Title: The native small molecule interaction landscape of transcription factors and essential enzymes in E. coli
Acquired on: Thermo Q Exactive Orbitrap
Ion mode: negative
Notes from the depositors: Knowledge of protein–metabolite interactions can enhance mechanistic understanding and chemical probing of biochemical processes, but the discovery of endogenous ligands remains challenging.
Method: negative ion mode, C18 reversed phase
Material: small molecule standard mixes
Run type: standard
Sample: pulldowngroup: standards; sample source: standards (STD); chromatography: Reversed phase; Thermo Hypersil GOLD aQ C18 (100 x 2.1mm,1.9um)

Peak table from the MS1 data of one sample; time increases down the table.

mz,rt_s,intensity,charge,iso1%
467.303,478,4.3e4,-,-
431.264,478,4.0e4,-,-
395.192,478,3.8e4,-,-
385.938,478,3.7e4,-,-
243.066,478,3.5e4,-,-
185.045,479,4.0e4,-,-
153.091,479,3.7e4,-,-
474.853,479,3.4e4,-,-
432.864,480,4.7e4,-,-
678.612,480,4.0e4,-,-
319.176,482,4.5e4,-,-
562.896,482,4.3e4,-,-
693.603,482,4.1e4,-,-
301.202,482,4.0e4,-,-
369.155,482,3.9e4,-,-
413.181,482,3.8e4,-,-
677.608,483,7.5e4,-,-
853.590,483,5.2e4,-,-
255.087,483,4.5e4,-,-
545.296,483,4.4e4,-,-
297.207,483,4.3e4,-,-
481.229,483,4.1e4,-,-
173.081,483,3.6e4,-,-
268.895,484,4.7e4,-,-
621.582,484,4.4e4,-,-
511.275,484,4.0e4,-,-
551.504,484,3.9e4,-,-
441.212,484,3.8e4,-,-
521.913,484,3.8e4,-,-
255.066,484,3.2e4,-,-
465.466,486,3.8e4,-,-
365.342,486,3.3e4,-,-
299.222,487,4.7e4,-,-
542.841,487,4.4e4,-,-
403.233,488,4.7e4,-,-
590.865,488,4.0e4,-,-
416.895,489,6.7e4,-,-
565.520,490,5.3e4,-,-
243.087,490,5.2e4,-,-
519.243,490,3.7e4,-,-
440.382,490,3.5e4,-,-
329.233,491,4.3e4,-,-
329.124,491,3.8e4,-,-
675.666,491,3.8e4,-,-
529.300,491,3.3e4,-,-
481.462,492,4.2e4,-,-
343.249,492,3.6e4,-,-
467.250,494,5.0e4,-,-
308.081,494,4.2e4,-,-
230.899,494,3.8e4,-,-
395.192,495,3.7e4,-,-
413.327,495,3.5e4,-,-
287.186,496,5.4e4,-,-
287.071,496,3.9e4,-,-
260.958,497,8.5e4,-,-
290.948,497,7.2e4,-,-
454.891,497,5.9e4,-,-
665.608,497,5.2e4,-,-
455.264,497,3.5e4,-,-
373.150,498,4.6e4,-,-
385.259,498,4.5e4,-,-
197.081,498,4.5e4,-,-
371.280,498,3.8e4,-,-
467.410,499,5.1e4,-,-
151.039,499,4.3e4,-,-
297.207,499,4.1e4,-,-
290.090,499,3.6e4,-,-
580.865,500,5.8e4,-,-
557.299,500,3.5e4,-,-
255.066,500,3.3e4,-,-
309.174,500,3.3e4,-,-
567.301,501,5.3e4,-,-
403.270,501,4.5e4,-,-
481.228,501,4.0e4,-,-
467.447,501,4.0e4,-,-
348.908,502,5.0e4,-,-
365.181,502,5.0e4,-,-
577.556,502,4.0e4,-,-
696.878,503,6.0e4,-,-
487.229,503,5.1e4,-,-
318.163,503,4.7e4,-,-
250.929,503,3.4e4,-,-
221.154,503,3.2e4,-,-
805.595,504,7.2e4,-,-
484.881,504,7.0e4,-,-
661.613,504,5.1e4,-,-
457.207,504,4.3e4,-,-
353.160,504,4.2e4,-,-
195.138,504,4.2e4,-,-
553.284,504,4.1e4,-,-
253.180,504,4.0e4,-,-
509.420,504,3.9e4,-,-
363.202,505,4.6e4,-,-
225.149,505,3.9e4,-,-
250.144,505,3.3e4,-,-
540.844,506,5.6e4,-,-
392.200,506,4.0e4,-,-
197.042,506,4.0e4,-,-
173.081,506,3.9e4,-,-
532.907,507,1.1e5,-,-
